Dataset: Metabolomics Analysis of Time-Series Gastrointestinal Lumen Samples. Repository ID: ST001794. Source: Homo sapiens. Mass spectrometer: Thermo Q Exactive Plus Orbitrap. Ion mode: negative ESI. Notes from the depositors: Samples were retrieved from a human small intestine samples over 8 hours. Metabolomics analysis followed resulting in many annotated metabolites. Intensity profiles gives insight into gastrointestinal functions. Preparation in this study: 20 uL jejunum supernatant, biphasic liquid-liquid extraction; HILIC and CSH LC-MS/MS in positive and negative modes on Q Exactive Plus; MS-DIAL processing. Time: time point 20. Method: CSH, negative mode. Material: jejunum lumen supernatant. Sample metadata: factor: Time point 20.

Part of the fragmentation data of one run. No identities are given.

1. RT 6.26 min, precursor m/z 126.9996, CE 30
n	mass/charge	INTENSITY
1	99.7976	999
2	86.1904	936
3	112.9320	932

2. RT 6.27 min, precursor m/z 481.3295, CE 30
n	mass/charge	INTENSITY
1	391.2300	999
2	256.8782	619
3	167.0143	554
4	120.7527	507
5	202.3899	501

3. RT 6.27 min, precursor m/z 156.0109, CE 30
n	mass/charge	INTENSITY
1	156.0110	999
2	92.0489	500
3	78.9721	35
4	79.9793	21

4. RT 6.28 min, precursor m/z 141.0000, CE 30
n	mass/charge	INTENSITY
1	82.4143	999
2	73.5136	863

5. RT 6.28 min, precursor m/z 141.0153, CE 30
n	mass/charge	INTENSITY
1	141.0191	999
2	79.1026	739
3	135.9582	711
4	100.7046	661

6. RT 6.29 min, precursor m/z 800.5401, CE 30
n	mass/charge	INTENSITY
1	269.2477	999
2	718.5359	231
3	196.0365	33
4	140.0100	31

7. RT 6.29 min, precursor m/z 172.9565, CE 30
n	mass/charge	INTENSITY
1	154.9458	999
2	172.9564	196
3	76.9683	20

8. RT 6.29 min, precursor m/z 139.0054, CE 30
n	mass/charge	INTENSITY
1	96.9585	999
2	139.0054	286
3	72.0902	44
4	84.9448	42

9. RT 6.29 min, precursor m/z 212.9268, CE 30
n	mass/charge	INTENSITY
1	149.1151	999
2	147.0993	512
3	142.0031	181
4	93.0523	178
5	136.0423	161
6	140.9999	152
7	92.0490	143
8	157.0142	141
9	148.1117	73
10	156.0111	72
11	137.0451	70

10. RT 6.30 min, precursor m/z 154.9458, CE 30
n	mass/charge	INTENSITY
1	154.9457	999
2	72.9915	35
3	107.1397	9

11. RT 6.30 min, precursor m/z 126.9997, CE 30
n	mass/charge	INTENSITY
1	100.9692	999

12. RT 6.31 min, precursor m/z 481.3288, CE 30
n	mass/charge	INTENSITY
1	391.2330	999
2	184.1923	536
3	72.9104	485
4	176.1101	477

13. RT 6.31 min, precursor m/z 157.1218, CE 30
n	mass/charge	INTENSITY
1	157.1220	999
2	113.9246	675
3	98.9375	186
4	93.0523	54
5	96.9751	36
6	113.0961	32
7	143.8682	30
8	75.0075	27
9	91.9939	26

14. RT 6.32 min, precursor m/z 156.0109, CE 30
n	mass/charge	INTENSITY
1	156.0109	999
2	92.0490	428
3	79.9795	42
4	78.9718	17

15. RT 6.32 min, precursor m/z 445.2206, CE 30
n	mass/charge	INTENSITY
1	331.2667	999
2	203.0126	350
3	313.2561	340
4	96.9585	212
5	95.0488	211

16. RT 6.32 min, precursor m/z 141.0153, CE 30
n	mass/charge	INTENSITY
1	125.7165	999
2	84.2020	834
3	70.2278	781
4	90.1676	773

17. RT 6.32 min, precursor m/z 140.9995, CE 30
n	mass/charge	INTENSITY
1	87.9733	999
2	105.8020	878
3	82.7268	854

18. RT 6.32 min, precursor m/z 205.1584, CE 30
n	mass/charge	INTENSITY
1	205.1585	999
2	153.9989	17
3	166.9279	17
4	115.9621	16
5	164.8998	15

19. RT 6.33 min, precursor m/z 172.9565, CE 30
n	mass/charge	INTENSITY
1	154.9458	999
2	172.9565	204

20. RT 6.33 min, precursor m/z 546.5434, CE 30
n	mass/charge	INTENSITY
1	264.2885	999
2	281.2485	128

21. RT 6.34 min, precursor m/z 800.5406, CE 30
n	mass/charge	INTENSITY
1	269.2480	999
2	718.5386	233
3	466.2917	28

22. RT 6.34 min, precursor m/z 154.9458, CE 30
n	mass/charge	INTENSITY
1	154.9458	999
2	72.9913	41
3	143.1508	10

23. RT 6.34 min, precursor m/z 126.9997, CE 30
n	mass/charge	INTENSITY
1	102.4851	999
2	100.8430	992
3	98.4955	984
4	119.9532	874

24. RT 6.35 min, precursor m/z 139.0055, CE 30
n	mass/charge	INTENSITY
1	96.9584	999
2	139.0054	306
3	132.2161	48
4	82.3927	46
5	85.3996	45
6	97.5000	42

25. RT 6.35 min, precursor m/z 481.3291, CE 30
n	mass/charge	INTENSITY
1	391.2322	999
2	231.1346	637
3	253.4167	597
4	136.2587	572
5	122.2960	572
6	146.3049	562
7	126.5990	558
8	168.7586	539
9	75.7749	538
10	182.7342	537

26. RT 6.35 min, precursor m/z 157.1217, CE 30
n	mass/charge	INTENSITY
1	157.1219	999
2	113.9247	704
3	98.9378	147
4	75.0073	108
5	93.0525	93
6	89.0226	42
7	113.0959	40
8	96.9745	28
9	81.0509	26

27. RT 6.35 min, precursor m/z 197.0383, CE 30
n	mass/charge	INTENSITY
1	154.9456	999
2	80.6656	446
3	91.1510	430
4	135.3208	424
5	84.6994	410
6	77.9104	396

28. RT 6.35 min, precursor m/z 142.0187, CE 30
n	mass/charge	INTENSITY
1	72.3251	999
2	100.0999	885
3	102.3192	842

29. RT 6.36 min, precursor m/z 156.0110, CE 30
n	mass/charge	INTENSITY
1	156.0109	999
2	92.0490	471
3	79.9795	32
4	78.9716	18

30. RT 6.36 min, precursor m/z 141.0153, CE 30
n	mass/charge	INTENSITY
1	95.9179	999
2	104.6648	950
3	137.6043	936
4	75.4101	891

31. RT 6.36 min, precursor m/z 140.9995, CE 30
n	mass/charge	INTENSITY
1	90.0096	999
2	98.4401	970

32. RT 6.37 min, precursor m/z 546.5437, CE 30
n	mass/charge	INTENSITY
1	264.2884	999
2	281.2474	113
3	299.2575	23

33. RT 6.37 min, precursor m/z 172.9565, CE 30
n	mass/charge	INTENSITY
1	154.9458	999
2	172.9565	195
3	76.9684	22

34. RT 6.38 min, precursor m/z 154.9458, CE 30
n	mass/charge	INTENSITY
1	154.9458	999
2	72.9914	46
3	93.8923	9
4	80.9093	9

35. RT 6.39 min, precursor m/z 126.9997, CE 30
n	mass/charge	INTENSITY
1	86.0312	999
2	108.0282	963

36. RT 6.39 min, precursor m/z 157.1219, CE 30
n	mass/charge	INTENSITY
1	157.1219	999
2	113.9246	611
3	98.9374	162
4	75.0072	122
5	96.9747	46
6	93.0524	42

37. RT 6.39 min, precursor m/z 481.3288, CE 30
n	mass/charge	INTENSITY
1	428.9377	999
2	234.9784	984
3	352.0265	922
4	84.9202	819

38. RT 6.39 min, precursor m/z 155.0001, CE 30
n	mass/charge	INTENSITY
1	72.9913	999
2	141.2110	181
3	90.9464	155

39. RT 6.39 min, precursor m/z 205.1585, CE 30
n	mass/charge	INTENSITY
1	205.1585	999
2	203.0101	22
3	186.0379	17
4	156.1862	16
5	71.0675	16

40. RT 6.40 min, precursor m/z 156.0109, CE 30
n	mass/charge	INTENSITY
1	156.0109	999
2	92.0489	491
3	79.9795	39
4	78.9717	15

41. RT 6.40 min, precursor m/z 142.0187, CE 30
n	mass/charge	INTENSITY
1	83.9534	999
2	79.0406	961
3	83.0248	866

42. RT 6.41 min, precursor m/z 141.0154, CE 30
n	mass/charge	INTENSITY
1	84.3845	999
2	92.7810	974
3	137.1563	957
4	111.6318	938

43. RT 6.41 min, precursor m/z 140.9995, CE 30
n	mass/charge	INTENSITY
1	89.6990	999
2	95.8365	970
3	92.9909	950

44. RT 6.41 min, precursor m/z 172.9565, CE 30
n	mass/charge	INTENSITY
1	154.9458	999
2	172.9564	204
3	76.9683	21

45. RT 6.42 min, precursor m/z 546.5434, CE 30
n	mass/charge	INTENSITY
1	264.2884	999
2	281.2465	107
3	201.1756	28

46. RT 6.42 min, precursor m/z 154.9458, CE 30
n	mass/charge	INTENSITY
1	154.9458	999
2	72.9914	56
3	134.9729	14
4	75.8940	10

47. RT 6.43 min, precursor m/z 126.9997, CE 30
n	mass/charge	INTENSITY
1	89.4427	999
2	72.8833	921
3	76.9708	896

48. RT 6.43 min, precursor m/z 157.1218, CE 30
n	mass/charge	INTENSITY
1	157.1218	999
2	113.9247	687
3	98.9374	161
4	75.0071	139
5	93.0524	121
6	89.0224	42
7	113.0955	32
8	114.9322	25

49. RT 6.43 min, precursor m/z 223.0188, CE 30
n	mass/charge	INTENSITY
1	141.0153	999
2	91.0863	40
3	189.2077	37
4	110.0911	34

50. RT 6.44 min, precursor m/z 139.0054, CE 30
n	mass/charge	INTENSITY
1	96.9585	999
2	139.0055	328
3	78.9021	46
4	103.3505	44
5	115.5357	44
6	86.5260	43
7	131.4137	42

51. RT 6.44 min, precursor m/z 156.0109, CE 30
n	mass/charge	INTENSITY
1	156.0109	999
2	92.0489	498
3	79.9794	38
4	78.9720	14

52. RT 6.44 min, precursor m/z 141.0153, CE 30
n	mass/charge	INTENSITY
1	83.6641	999

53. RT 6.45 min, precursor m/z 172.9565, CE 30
n	mass/charge	INTENSITY
1	154.9458	999
2	172.9563	200

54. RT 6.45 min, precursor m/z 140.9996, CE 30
n	mass/charge	INTENSITY
1	91.5852	999
2	101.7227	931

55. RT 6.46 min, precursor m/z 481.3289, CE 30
n	mass/charge	INTENSITY
1	391.2350	999
2	201.1983	747
3	201.2160	674
4	102.2360	487
5	71.6776	483

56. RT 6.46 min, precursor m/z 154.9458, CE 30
n	mass/charge	INTENSITY
1	154.9458	999
2	72.9914	57
3	96.1451	14
4	134.4221	12
5	124.6022	11
6	132.3480	11
7	147.7775	11
8	148.7430	11
9	94.0907	11

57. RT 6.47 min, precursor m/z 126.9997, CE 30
n	mass/charge	INTENSITY
1	113.8053	999
2	103.3901	958
3	84.7799	880

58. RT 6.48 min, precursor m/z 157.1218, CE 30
n	mass/charge	INTENSITY
1	157.1219	999
2	113.9247	641
3	98.9376	156
4	75.0072	110
5	93.0524	99
6	89.0228	31
7	151.1799	26
8	96.9746	26
9	117.0000	23

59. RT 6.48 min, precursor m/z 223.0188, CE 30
n	mass/charge	INTENSITY
1	141.0153	999
2	194.2068	47
3	99.0047	42
4	111.8495	38

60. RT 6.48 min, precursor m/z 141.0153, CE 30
n	mass/charge	INTENSITY
1	87.2502	999

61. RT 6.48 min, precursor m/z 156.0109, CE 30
n	mass/charge	INTENSITY
1	156.0109	999
2	92.0489	468
3	79.9796	38
4	78.9715	14

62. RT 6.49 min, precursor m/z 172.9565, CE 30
n	mass/charge	INTENSITY
1	154.9458	999
2	172.9564	190

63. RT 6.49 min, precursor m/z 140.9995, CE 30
n	mass/charge	INTENSITY
1	89.1352	999
2	105.5686	983
3	88.0674	924
4	73.3838	896

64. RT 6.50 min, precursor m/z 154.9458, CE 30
n	mass/charge	INTENSITY
1	154.9458	999
2	72.9914	51
3	115.1950	11

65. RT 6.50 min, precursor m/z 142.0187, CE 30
n	mass/charge	INTENSITY
1	80.5809	999
2	97.8212	932
3	80.8212	911

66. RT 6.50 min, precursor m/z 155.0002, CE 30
n	mass/charge	INTENSITY
1	72.9916	999
2	79.7886	131
3	154.9991	120

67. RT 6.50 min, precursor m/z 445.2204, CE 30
n	mass/charge	INTENSITY
1	331.2660	999
2	313.2544	490
3	81.0642	423
4	193.0407	407
5	263.3000	402

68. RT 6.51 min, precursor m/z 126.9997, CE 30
n	mass/charge	INTENSITY
1	84.9690	999
2	80.9804	942
3	99.1017	927
4	75.9424	892
5	113.9839	865
6	123.8892	855
7	75.9377	823
8	96.0558	801
9	87.1206	791
10	102.8513	784
11	89.1171	747
12	87.9043	734
13	87.0944	686
14	82.9957	659

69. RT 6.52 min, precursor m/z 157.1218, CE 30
n	mass/charge	INTENSITY
1	157.1219	999
2	113.9247	601
3	98.9376	172
4	75.0072	103
5	93.0525	55
6	113.0958	35
7	96.9753	31
8	148.0529	27

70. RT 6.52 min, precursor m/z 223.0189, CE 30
n	mass/charge	INTENSITY
1	141.0154	999
2	201.5809	52
3	84.6444	35

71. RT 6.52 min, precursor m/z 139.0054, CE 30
n	mass/charge	INTENSITY
1	96.9584	999
2	139.0053	327
3	75.6150	58
4	107.3561	46
5	80.2996	45

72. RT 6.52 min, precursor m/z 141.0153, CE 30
n	mass/charge	INTENSITY
1	131.7428	999
2	81.3550	903
3	79.5881	875
4	113.2304	871
5	126.8699	830
6	106.8825	821

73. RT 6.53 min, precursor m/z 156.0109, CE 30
n	mass/charge	INTENSITY
1	156.0109	999
2	92.0490	443
3	78.9717	32
4	79.9794	16

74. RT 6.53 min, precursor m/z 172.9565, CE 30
n	mass/charge	INTENSITY
1	154.9458	999
2	172.9564	197
3	76.9683	22
